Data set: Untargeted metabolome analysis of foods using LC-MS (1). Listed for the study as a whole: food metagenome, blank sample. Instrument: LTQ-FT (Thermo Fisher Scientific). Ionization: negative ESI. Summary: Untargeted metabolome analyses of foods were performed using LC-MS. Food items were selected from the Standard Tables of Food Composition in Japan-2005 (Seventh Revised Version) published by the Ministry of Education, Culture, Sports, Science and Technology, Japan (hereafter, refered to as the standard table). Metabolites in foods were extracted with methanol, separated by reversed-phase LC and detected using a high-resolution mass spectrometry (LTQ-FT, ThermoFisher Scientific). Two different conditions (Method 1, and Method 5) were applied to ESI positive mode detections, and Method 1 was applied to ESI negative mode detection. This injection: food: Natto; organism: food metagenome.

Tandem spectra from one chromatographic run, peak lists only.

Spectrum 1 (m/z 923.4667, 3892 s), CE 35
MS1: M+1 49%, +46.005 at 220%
449.468 ... 22%
469.468 ... 38%
537.488 ... 30%
565.376 ... 6%
583.380 ... 13%
609.407 ... 7%
627.485 ... 77%
715.298 ... 31%
733.633 ... 8%
759.388 ... 8%
777.440 ... 19%
861.492 ... 31%
904.889 ... 11%
905.547 ... 100%

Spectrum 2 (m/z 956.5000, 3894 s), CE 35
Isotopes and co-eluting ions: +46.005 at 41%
321.159 ... 7%
339.148 ... 11%
407.147 ... 3%
435.260 ... 8%
497.224 ... 100%
498.216 ... 13%
633.460 ... 5%
893.567 ... 3%
937.479 ... 13%
938.559 ... 6%

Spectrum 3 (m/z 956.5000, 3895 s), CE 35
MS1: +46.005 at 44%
321.119 ... 9%
339.142 ... 10%
407.168 ... 3%
435.284 ... 6%
497.198 ... 100%
498.276 ... 16%
523.574 ... 2%
633.475 ... 5%
893.575 ... 3%
894.553 ... 2%
937.493 ... 14%
938.499 ... 7%

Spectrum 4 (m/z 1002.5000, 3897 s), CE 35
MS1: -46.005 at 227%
840.409 ... 47%
863.450 ... 60%
873.676 ... 50%
929.648 ... 17%
958.557 ... 52%
982.570 ... 100%

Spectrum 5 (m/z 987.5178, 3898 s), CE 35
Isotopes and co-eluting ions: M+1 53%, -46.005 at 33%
538.338 ... 37%
634.672 ... 20%
679.461 ... 15%
692.471 ... 24%
771.223 ... 27%
812.511 ... 27%
859.812 ... 33%
943.645 ... 62%
944.981 ... 69%
957.266 ... 100%
959.155 ... 22%
967.258 ... 17%
970.650 ... 46%
971.386 ... 25%

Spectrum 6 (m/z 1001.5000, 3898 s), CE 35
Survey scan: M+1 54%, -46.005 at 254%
553.267 ... 100%
660.651 ... 40%
683.592 ... 56%
721.152 ... 23%
722.143 ... 66%
740.395 ... 25%
943.516 ... 27%
957.792 ... 20%
965.770 ... 38%
970.406 ... 47%
971.787 ... 60%
981.564 ... 75%
982.215 ... 33%
983.229 ... 23%

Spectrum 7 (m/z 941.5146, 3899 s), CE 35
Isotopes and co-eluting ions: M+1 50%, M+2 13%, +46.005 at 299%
437.430 ... 25%
457.435 ... 35%
524.618 ... 9%
525.534 ... 72%
597.351 ... 20%
615.563 ... 37%
732.734 ... 13%
733.550 ... 32%
751.400 ... 12%
795.493 ... 36%
878.507 ... 8%
879.615 ... 38%
922.631 ... 38%
923.473 ... 100%

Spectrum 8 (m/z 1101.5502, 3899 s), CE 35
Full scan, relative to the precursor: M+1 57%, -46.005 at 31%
684.549 ... 23%
697.366 ... 16%
717.992 ... 28%
908.178 ... 17%
957.629 ... 45%
997.549 ... 26%
999.817 ... 46%
1008.543 ... 20%
1011.571 ... 18%
1012.704 ... 24%
1039.496 ... 62%
1057.586 ... 16%
1070.484 ... 60%
1083.590 ... 100%

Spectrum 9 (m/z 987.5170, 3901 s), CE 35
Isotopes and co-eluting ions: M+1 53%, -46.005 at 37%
579.457 ... 8%
581.676 ... 9%
604.644 ... 19%
627.521 ... 10%
702.367 ... 8%
712.759 ... 21%
771.652 ... 11%
790.784 ... 13%
890.406 ... 8%
943.463 ... 22%
944.527 ... 55%
958.208 ... 28%
966.587 ... 36%
970.432 ... 100%

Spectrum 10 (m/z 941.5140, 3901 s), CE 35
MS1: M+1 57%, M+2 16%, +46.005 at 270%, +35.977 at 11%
425.494 ... 5%
437.514 ... 15%
457.457 ... 27%
525.568 ... 55%
571.438 ... 5%
597.551 ... 23%
615.496 ... 36%
633.580 ... 7%
733.444 ... 33%
751.392 ... 7%
777.538 ... 5%
795.494 ... 28%
879.426 ... 20%
923.462 ... 100%

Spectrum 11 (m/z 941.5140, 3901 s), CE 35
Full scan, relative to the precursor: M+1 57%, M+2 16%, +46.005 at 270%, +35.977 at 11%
437.400 ... 20%
457.410 ... 34%
525.472 ... 72%
526.500 ... 29%
597.385 ... 16%
615.475 ... 33%
616.503 ... 14%
733.425 ... 22%
795.521 ... 37%
796.591 ... 21%
879.485 ... 22%
880.597 ... 20%
923.477 ... 100%
924.617 ... 70%

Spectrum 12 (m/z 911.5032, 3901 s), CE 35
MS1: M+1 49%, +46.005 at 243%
425.441 ... 4%
437.493 ... 13%
457.426 ... 40%
497.397 ... 5%
525.521 ... 26%
553.560 ... 7%
571.468 ... 26%
597.434 ... 9%
615.533 ... 39%
703.361 ... 11%
747.527 ... 9%
765.610 ... 23%
849.386 ... 14%
893.460 ... 100%

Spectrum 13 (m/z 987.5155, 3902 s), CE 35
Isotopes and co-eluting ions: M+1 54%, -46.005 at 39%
315.159 ... 33%
600.447 ... 32%
800.132 ... 88%
847.093 ... 46%
849.384 ... 57%
887.517 ... 48%
918.897 ... 32%
925.478 ... 29%
928.983 ... 30%
942.544 ... 36%
956.968 ... 36%
965.332 ... 100%
967.974 ... 74%
969.634 ... 58%

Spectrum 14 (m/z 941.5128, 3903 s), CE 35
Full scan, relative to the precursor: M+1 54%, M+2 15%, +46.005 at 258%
421.240 ... 5%
425.374 ... 6%
437.354 ... 11%
457.485 ... 38%
465.271 ... 6%
525.560 ... 79%
553.206 ... 6%
597.444 ... 30%
615.476 ... 32%
733.570 ... 26%
751.530 ... 7%
795.599 ... 53%
879.543 ... 28%
923.495 ... 100%

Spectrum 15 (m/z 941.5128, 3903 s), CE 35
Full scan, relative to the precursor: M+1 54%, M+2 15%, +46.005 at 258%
437.380 ... 21%
457.429 ... 25%
525.496 ... 56%
526.550 ... 26%
597.456 ... 25%
615.443 ... 37%
616.500 ... 19%
733.456 ... 23%
795.545 ... 33%
796.587 ... 28%
879.446 ... 27%
880.644 ... 12%
923.475 ... 100%
924.454 ... 80%

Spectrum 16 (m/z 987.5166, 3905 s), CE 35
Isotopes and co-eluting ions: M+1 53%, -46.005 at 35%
415.375 ... 29%
520.439 ... 24%
578.374 ... 31%
649.256 ... 22%
659.839 ... 27%
794.106 ... 23%
798.796 ... 42%
843.865 ... 21%
872.264 ... 30%
878.670 ... 59%
889.717 ... 20%
909.836 ... 68%
944.233 ... 21%
958.737 ... 100%

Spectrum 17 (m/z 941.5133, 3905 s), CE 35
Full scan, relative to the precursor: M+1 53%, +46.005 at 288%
437.427 ... 17%
457.450 ... 32%
525.528 ... 62%
526.617 ... 19%
597.498 ... 24%
615.440 ... 35%
616.521 ... 18%
733.491 ... 23%
734.447 ... 14%
795.406 ... 35%
796.570 ... 20%
879.500 ... 27%
923.526 ... 100%
924.600 ... 42%

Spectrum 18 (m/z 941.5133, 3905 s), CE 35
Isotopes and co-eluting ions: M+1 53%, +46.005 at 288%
457.408 ... 11%
458.512 ... 23%
525.531 ... 23%
526.496 ... 48%
527.625 ... 11%
598.384 ... 23%
616.438 ... 29%
734.469 ... 26%
796.562 ... 22%
797.639 ... 14%
880.457 ... 23%
881.563 ... 11%
924.458 ... 100%
925.509 ... 52%

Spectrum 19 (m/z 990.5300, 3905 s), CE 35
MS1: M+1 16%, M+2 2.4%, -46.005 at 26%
503.141 ... 38%
566.578 ... 42%
724.663 ... 40%
729.571 ... 32%
762.606 ... 39%
777.689 ... 48%
790.345 ... 40%
845.469 ... 53%
878.900 ... 35%
946.332 ... 47%
959.523 ... 37%
963.582 ... 85%
972.025 ... 56%
972.737 ... 100%

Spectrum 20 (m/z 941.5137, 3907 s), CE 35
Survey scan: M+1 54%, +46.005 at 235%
438.444 ... 10%
457.351 ... 13%
458.463 ... 22%
525.501 ... 18%
526.566 ... 49%
598.492 ... 17%
616.415 ... 36%
617.487 ... 10%
734.402 ... 21%
796.497 ... 28%
797.608 ... 14%
880.476 ... 21%
924.506 ... 100%
925.488 ... 38%

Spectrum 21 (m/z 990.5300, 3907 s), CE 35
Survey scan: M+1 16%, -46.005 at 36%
502.289 ... 23%
513.710 ... 49%
553.368 ... 14%
650.402 ... 17%
716.711 ... 20%
763.693 ... 33%
800.322 ... 19%
874.901 ... 58%
878.462 ... 76%
879.489 ... 14%
898.783 ... 73%
901.573 ... 12%
928.609 ... 93%
946.623 ... 100%

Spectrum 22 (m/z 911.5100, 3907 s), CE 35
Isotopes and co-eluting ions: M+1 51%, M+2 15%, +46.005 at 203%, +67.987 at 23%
425.477 ... 3%
435.390 ... 4%
437.335 ... 22%
457.389 ... 43%
497.526 ... 5%
525.555 ... 40%
553.507 ... 14%
571.362 ... 12%
597.529 ... 9%
615.613 ... 33%
703.446 ... 11%
765.458 ... 33%
849.552 ... 19%
893.544 ... 100%

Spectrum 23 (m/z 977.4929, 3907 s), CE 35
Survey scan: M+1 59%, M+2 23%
343.245 ... 26%
376.381 ... 62%
545.530 ... 38%
566.768 ... 72%
583.421 ... 35%
621.225 ... 91%
635.526 ... 29%
650.616 ... 36%
668.610 ... 17%
724.897 ... 17%
749.607 ... 33%
750.539 ... 21%
801.878 ... 30%
870.523 ... 100%

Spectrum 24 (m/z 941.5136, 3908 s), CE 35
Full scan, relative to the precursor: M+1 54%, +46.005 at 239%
457.427 ... 12%
458.397 ... 20%
525.527 ... 18%
526.493 ... 39%
598.430 ... 25%
615.480 ... 12%
616.486 ... 25%
734.537 ... 21%
796.554 ... 24%
797.477 ... 12%
880.536 ... 20%
881.518 ... 14%
924.483 ... 100%
925.559 ... 47%

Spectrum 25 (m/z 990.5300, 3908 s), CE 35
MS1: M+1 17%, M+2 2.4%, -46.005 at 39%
298.151 ... 18%
414.510 ... 15%
598.771 ... 24%
649.800 ... 17%
668.438 ... 20%
679.430 ... 81%
810.331 ... 15%
845.527 ... 36%
878.259 ... 100%
886.437 ... 49%
928.645 ... 32%
946.427 ... 60%
959.702 ... 32%
972.754 ... 17%

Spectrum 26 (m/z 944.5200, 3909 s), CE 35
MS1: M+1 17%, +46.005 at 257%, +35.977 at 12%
457.436 ... 10%
458.472 ... 15%
525.532 ... 17%
526.507 ... 21%
527.544 ... 30%
598.573 ... 11%
599.398 ... 13%
616.487 ... 16%
617.567 ... 24%
735.461 ... 22%
797.568 ... 25%
881.479 ... 30%
925.436 ... 100%
926.578 ... 40%

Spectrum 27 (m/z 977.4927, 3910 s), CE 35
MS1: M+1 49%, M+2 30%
492.776 ... 48%
545.242 ... 100%
617.378 ... 34%

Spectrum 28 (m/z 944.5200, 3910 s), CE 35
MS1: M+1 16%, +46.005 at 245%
457.394 ... 13%
459.438 ... 10%
525.558 ... 14%
526.537 ... 18%
527.506 ... 25%
598.435 ... 10%
599.429 ... 13%
616.519 ... 12%
617.508 ... 20%
735.514 ... 16%
797.526 ... 22%
881.501 ... 17%
925.496 ... 100%
926.500 ... 32%

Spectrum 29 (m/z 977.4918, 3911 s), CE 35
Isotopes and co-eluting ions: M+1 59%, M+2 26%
601.352 ... 100%
900.742 ... 57%
941.516 ... 53%
946.634 ... 85%

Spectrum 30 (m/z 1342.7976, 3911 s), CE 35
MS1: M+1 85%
673.095 ... 23%
1242.847 ... 40%
1320.682 ... 100%
1323.916 ... 99%
1324.708 ... 20%

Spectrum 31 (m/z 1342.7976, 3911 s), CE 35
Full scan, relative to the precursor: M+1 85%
580.580 ... 75%
695.422 ... 38%
909.773 ... 16%
1081.887 ... 26%
1103.984 ... 69%
1152.755 ... 55%
1171.484 ... 64%
1295.657 ... 49%
1325.672 ... 17%
1326.715 ... 100%

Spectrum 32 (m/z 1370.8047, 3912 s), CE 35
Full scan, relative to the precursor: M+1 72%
1182.613 ... 61%
1283.111 ... 100%

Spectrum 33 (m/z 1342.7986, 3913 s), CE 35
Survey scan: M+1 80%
433.254 ... 23%
812.563 ... 20%
1057.846 ... 19%
1311.113 ... 100%
1324.545 ... 69%

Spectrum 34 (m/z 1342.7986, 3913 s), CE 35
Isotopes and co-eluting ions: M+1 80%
400.374 ... 24%
804.760 ... 4%
885.321 ... 7%
913.521 ... 4%
941.625 ... 100%
943.620 ... 6%
949.427 ... 3%
1169.230 ... 3%
1255.565 ... 3%
1298.849 ... 3%
1299.668 ... 5%
1313.623 ... 4%
1325.703 ... 13%

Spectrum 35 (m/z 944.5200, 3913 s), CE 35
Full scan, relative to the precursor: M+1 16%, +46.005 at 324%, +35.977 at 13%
458.433 ... 26%
459.486 ... 20%
525.617 ... 25%
526.536 ... 29%
527.523 ... 34%
616.491 ... 20%
617.462 ... 24%
735.468 ... 25%
797.511 ... 31%
798.519 ... 19%
881.514 ... 33%
882.439 ... 20%
925.533 ... 100%
926.584 ... 84%

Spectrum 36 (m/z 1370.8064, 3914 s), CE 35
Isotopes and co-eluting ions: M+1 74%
692.170 ... 97%
1171.910 ... 100%

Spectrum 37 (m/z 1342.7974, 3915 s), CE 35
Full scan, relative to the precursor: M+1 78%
1252.537 ... 100%
1280.225 ... 90%
1311.529 ... 64%
1323.424 ... 37%

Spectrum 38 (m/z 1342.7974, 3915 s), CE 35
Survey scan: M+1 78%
701.409 ... 20%
895.434 ... 24%
958.620 ... 18%
1095.610 ... 29%
1135.958 ... 19%
1311.734 ... 18%
1325.608 ... 100%
1326.769 ... 51%

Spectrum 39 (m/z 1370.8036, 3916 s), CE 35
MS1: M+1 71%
960.645 ... 100%
1326.484 ... 86%
1336.280 ... 28%

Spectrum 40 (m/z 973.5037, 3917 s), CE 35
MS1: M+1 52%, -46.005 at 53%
675.795 ... 77%
954.417 ... 100%

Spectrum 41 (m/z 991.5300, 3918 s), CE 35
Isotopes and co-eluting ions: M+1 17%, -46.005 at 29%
353.226 ... 18%
628.064 ... 100%
645.540 ... 36%
875.793 ... 40%
879.694 ... 25%
947.653 ... 46%
972.199 ... 88%

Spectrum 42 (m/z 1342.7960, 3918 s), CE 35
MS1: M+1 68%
749.278 ... 19%
794.736 ... 29%
884.551 ... 36%
1244.217 ... 95%
1251.581 ... 27%
1264.940 ... 53%
1282.869 ... 31%
1296.718 ... 21%
1299.889 ... 41%
1327.752 ... 100%

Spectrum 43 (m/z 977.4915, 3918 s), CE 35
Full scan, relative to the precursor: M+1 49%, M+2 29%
563.455 ... 100%
650.878 ... 91%

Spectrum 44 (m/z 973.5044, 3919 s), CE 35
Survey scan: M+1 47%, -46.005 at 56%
581.367 ... 100%

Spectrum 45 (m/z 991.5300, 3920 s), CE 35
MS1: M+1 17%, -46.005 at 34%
409.363 ... 94%
420.210 ... 57%
541.352 ... 43%
567.475 ... 51%
568.529 ... 40%
593.599 ... 63%
616.823 ... 61%
658.693 ... 97%
811.891 ... 65%
879.847 ... 43%
905.542 ... 97%
917.964 ... 100%

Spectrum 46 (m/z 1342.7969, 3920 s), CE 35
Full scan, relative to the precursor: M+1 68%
627.234 ... 25%
701.550 ... 28%
834.577 ... 13%
1027.221 ... 14%
1082.532 ... 100%
1111.880 ... 61%
1154.848 ... 42%
1239.778 ... 23%
1282.471 ... 81%
1308.454 ... 58%
1325.950 ... 47%

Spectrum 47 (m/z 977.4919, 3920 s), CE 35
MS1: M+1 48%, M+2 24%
582.301 ... 46%
727.359 ... 68%
846.848 ... 92%
857.716 ... 100%

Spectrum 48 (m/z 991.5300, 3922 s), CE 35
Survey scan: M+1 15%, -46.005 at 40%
527.766 ... 13%
532.190 ... 97%
561.123 ... 13%
616.709 ... 37%
649.511 ... 21%
711.704 ... 34%
799.622 ... 25%
828.200 ... 59%
843.415 ... 20%
891.717 ... 13%
946.552 ... 41%
947.642 ... 100%
972.059 ... 12%

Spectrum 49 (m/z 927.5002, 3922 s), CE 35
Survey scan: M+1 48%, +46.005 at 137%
437.463 ... 11%
457.516 ... 23%
469.338 ... 6%
525.560 ... 100%
553.531 ... 7%
597.357 ... 61%
615.526 ... 83%
733.583 ... 32%
751.559 ... 10%
765.596 ... 8%
777.487 ... 13%
795.581 ... 78%
865.639 ... 31%
909.506 ... 67%

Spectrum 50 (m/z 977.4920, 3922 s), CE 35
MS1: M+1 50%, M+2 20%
275.832 ... 57%
583.679 ... 100%

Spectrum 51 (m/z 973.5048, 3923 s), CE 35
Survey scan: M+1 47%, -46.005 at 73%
275.928 ... 5%
412.182 ... 4%
470.459 ... 2%
541.578 ... 6%
581.378 ... 100%
582.576 ... 26%
615.404 ... 3%
730.318 ... 6%
859.207 ... 22%
884.511 ... 8%
929.620 ... 5%
930.612 ... 9%
955.793 ... 21%

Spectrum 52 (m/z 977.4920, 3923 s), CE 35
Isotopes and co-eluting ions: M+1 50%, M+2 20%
525.305 ... 14%
653.300 ... 33%
713.226 ... 10%
747.611 ... 5%
797.758 ... 39%
833.577 ... 100%
935.009 ... 8%

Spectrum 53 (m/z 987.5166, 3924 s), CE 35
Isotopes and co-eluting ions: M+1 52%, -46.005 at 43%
926.660 ... 100%

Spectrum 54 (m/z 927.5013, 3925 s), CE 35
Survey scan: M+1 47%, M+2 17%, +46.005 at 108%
437.510 ... 25%
457.459 ... 29%
525.604 ... 52%
553.730 ... 7%
597.403 ... 42%
615.512 ... 70%
703.850 ... 5%
733.443 ... 48%
751.680 ... 12%
765.597 ... 20%
777.669 ... 5%
795.540 ... 69%
865.637 ... 12%
909.454 ... 100%

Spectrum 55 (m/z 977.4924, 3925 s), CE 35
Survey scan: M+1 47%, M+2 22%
432.880 ... 11%
653.097 ... 100%
653.763 ... 6%
713.562 ... 18%
833.598 ... 31%
877.757 ... 30%
886.576 ... 35%

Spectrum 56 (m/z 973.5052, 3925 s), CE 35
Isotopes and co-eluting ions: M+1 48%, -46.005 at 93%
455.366 ... 12%
456.266 ... 5%
469.369 ... 5%
569.438 ... 6%
581.306 ... 100%
582.441 ... 52%
798.259 ... 5%
858.089 ... 37%
859.552 ... 12%
885.411 ... 13%
911.440 ... 9%
938.717 ... 7%
941.798 ... 6%
944.061 ... 7%

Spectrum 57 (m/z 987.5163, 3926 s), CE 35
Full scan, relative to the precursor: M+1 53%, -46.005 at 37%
842.636 ... 100%
966.759 ... 71%
967.679 ... 55%
968.535 ... 58%

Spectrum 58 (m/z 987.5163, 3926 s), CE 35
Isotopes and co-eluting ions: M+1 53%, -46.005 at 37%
802.713 ... 100%
876.705 ... 47%

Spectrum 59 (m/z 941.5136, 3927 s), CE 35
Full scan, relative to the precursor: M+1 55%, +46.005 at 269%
457.409 ... 32%
525.471 ... 63%
526.451 ... 20%
597.388 ... 22%
615.468 ... 60%
616.460 ... 21%
733.456 ... 30%
734.429 ... 25%
795.435 ... 29%
796.457 ... 15%
879.513 ... 42%
880.521 ... 24%
923.470 ... 100%
924.470 ... 78%

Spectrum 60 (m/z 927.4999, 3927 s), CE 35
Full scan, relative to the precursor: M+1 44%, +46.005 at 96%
352.933 ... 6%
437.436 ... 24%
457.426 ... 59%
525.572 ... 100%
597.511 ... 37%
615.562 ... 75%
633.669 ... 8%
703.375 ... 8%
733.444 ... 9%
747.613 ... 8%
765.412 ... 30%
795.272 ... 12%
865.577 ... 13%
909.491 ... 95%
